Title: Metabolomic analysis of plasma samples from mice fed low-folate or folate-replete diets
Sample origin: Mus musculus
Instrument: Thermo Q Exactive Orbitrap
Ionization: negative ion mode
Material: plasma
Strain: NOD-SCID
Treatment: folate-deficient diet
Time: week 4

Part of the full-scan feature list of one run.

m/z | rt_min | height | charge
103.015 | 5.63 | 2.3e5 | -
188.062 | 5.63 | 1.6e5 | -
349.954 | 5.63 | 1.0e5 | -
172.098 | 5.63 | 8.2e4 | -
324.094 | 5.63 | 6.3e4 | -
258.921 | 5.65 | 2.4e5 | -
304.053 | 5.65 | 1.5e5 | -
225.796 | 5.67 | 3.2e5 | -
230.053 | 5.67 | 1.4e5 | -
272.973 | 5.69 | 4.4e5 | -
289.986 | 5.69 | 3.4e5 | -
136.101 | 5.69 | 2.7e5 | -
231.049 | 5.69 | 2.0e5 | -
365.968 | 5.69 | 1.5e5 | -
261.079 | 5.71 | 3.7e5 | -
231.069 | 5.71 | 1.6e5 | -
232.925 | 5.71 | 1.4e5 | -
317.052 | 5.71 | 1.4e5 | -
173.958 | 5.71 | 1.1e5 | -
330.943 | 5.71 | 9.7e4 | -
89.019 | 5.73 | 3.1e5 | -
191.020 | 5.73 | 1.4e5 | -
211.009 | 5.73 | 1.4e5 | -
117.056 | 5.73 | 1.1e5 | -
89.014 | 5.75 | 4.0e5 | -
116.935 | 5.75 | 2.7e5 | -
168.051 | 5.75 | 2.2e5 | -
290.983 | 5.75 | 2.0e5 | -
227.794 | 5.75 | 1.1e5 | -
89.018 | 5.77 | 4.2e5 | -
128.997 | 5.77 | 2.0e5 | -
226.969 | 5.77 | 1.8e5 | -
272.980 | 5.77 | 1.7e5 | -
206.047 | 5.77 | 1.6e5 | -
90.031 | 5.79 | 2.9e5 | -
89.012 | 5.79 | 2.2e5 | -
170.119 | 5.79 | 1.2e5 | -
187.109 | 5.81 | 3.1e5 | -
89.042 | 5.81 | 2.7e5 | -
192.002 | 5.81 | 2.2e5 | -
133.032 | 5.81 | 1.5e5 | -
763.566 | 5.82 | 1.8e5 | -
172.019 | 5.82 | 1.7e5 | -
123.057 | 5.82 | 1.6e5 | -
114.024 | 5.84 | 4.6e5 | -
827.075 | 5.84 | 3.3e5 | -
179.956 | 5.84 | 2.1e5 | -
71.014 | 5.86 | 3.9e5 | -
177.958 | 5.86 | 3.6e5 | -
216.831 | 5.86 | 1.9e5 | -
239.141 | 5.88 | 1.7e5 | -
925.716 | 5.88 | 1.6e5 | -
190.050 | 5.88 | 1.4e5 | -
89.034 | 5.90 | 4.4e5 | -
89.005 | 5.90 | 3.0e5 | -
619.050 | 5.90 | 1.8e5 | -
867.565 | 5.92 | 1.9e5 | -
243.124 | 5.92 | 1.9e5 | -
699.500 | 5.92 | 7.9e4 | -
186.976 | 5.94 | 1.8e5 | -
100.986 | 5.94 | 1.1e5 | -
822.582 | 5.94 | 1.1e5 | -
79.957 | 5.94 | 5.0e4 | -
207.830 | 5.96 | 2.0e5 | -
200.062 | 5.96 | 1.6e5 | -
247.064 | 5.96 | 1.4e5 | -
895.595 | 5.96 | 1.0e5 | -
849.609 | 5.96 | 9.1e4 | -
205.868 | 5.96 | 8.3e4 | -
556.327 | 5.96 | 7.4e4 | -
202.109 | 5.98 | 8.8e4 | -
249.150 | 5.98 | 5.8e4 | -
158.127 | 5.98 | 5.7e4 | -
122.968 | 5.98 | 4.6e4 | -
135.945 | 5.98 | 4.2e4 | -
282.253 | 6.00 | 8.4e4 | -
194.046 | 6.00 | 6.5e4 | -
146.966 | 6.02 | 1.9e5 | -
73.030 | 6.02 | 1.8e5 | -
89.034 | 6.02 | 7.0e4 | -
84.009 | 6.02 | 3.6e4 | -
118.041 | 6.02 | 3.2e4 | -
159.887 | 6.04 | 1.7e5 | -
619.304 | 6.04 | 9.3e4 | -
150.921 | 6.04 | 9.0e4 | -
161.885 | 6.04 | 8.7e4 | -
273.077 | 6.04 | 8.5e4 | -
181.088 | 6.04 | 4.3e4 | -
168.059 | 6.04 | 3.9e4 | -
250.818 | 6.04 | 3.2e4 | -
235.954 | 6.06 | 2.1e5 | -
313.932 | 6.06 | 1.1e5 | -
152.920 | 6.06 | 5.1e4 | -
94.069 | 6.06 | 3.8e4 | -
248.060 | 6.06 | 3.4e4 | -
444.200 | 6.08 | 5.7e4 | -
764.570 | 6.08 | 5.1e4 | -
263.078 | 6.09 | 1.5e5 | -
324.073 | 6.09 | 7.2e4 | -
152.036 | 6.09 | 4.7e4 | -
